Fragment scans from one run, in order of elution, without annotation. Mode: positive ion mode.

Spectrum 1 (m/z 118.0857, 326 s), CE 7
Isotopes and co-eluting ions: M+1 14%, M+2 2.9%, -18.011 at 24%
104.0602 1
118.0856 100

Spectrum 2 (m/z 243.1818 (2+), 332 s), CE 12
102.0909 100
103.0926 5
123.1158 27
243.1823 31
302.1940 27
303.1990 6
424.3014 6

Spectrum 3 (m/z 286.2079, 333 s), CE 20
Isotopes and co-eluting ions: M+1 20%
127.1108 20
144.1010 13
159.0788 7
173.0942 10
175.1111 18
216.1371 16
218.1525 100
219.1569 8
229.1416 16

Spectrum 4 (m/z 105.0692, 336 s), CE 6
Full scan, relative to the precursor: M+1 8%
103.0523 2
105.0696 100

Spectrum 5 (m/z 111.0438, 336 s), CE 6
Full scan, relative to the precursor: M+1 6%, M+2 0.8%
110.0954 1
111.0439 100
111.0801 6
111.1466 1

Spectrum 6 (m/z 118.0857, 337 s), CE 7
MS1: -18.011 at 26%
117.0385 1
117.0687 4
118.0855 100
118.1228 1

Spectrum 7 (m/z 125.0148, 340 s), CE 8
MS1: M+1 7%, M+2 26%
124.0387 1
124.9802 2
125.0149 100
125.0604 3
125.0959 2
125.1077 1

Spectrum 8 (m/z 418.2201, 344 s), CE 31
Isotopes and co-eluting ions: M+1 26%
105.0688 100
106.0726 6
121.0632 47
123.1163 4
129.0535 5
177.0865 9
202.1036 4

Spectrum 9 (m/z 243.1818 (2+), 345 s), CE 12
102.0910 100
123.1162 22
124.1202 5
127.0229 4
128.1063 10
135.0430 6
243.1801 28
302.1946 17
303.1972 5
424.3005 9

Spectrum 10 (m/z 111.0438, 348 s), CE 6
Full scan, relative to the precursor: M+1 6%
111.0437 100
111.0786 7

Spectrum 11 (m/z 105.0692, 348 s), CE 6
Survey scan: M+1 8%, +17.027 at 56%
103.0529 9
105.0688 100

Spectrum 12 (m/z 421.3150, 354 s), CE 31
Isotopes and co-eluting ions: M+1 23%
293.1848 12
302.1839 21
376.2582 100
377.2613 31

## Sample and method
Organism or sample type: Homo sapiens
MS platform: Agilent 6550 QTOF
Method: RPLC positive mode
Clinical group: unexplained infertility
Material: follicular fluid
Run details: fertility status: UI; sample source: Follicular fluid
Project: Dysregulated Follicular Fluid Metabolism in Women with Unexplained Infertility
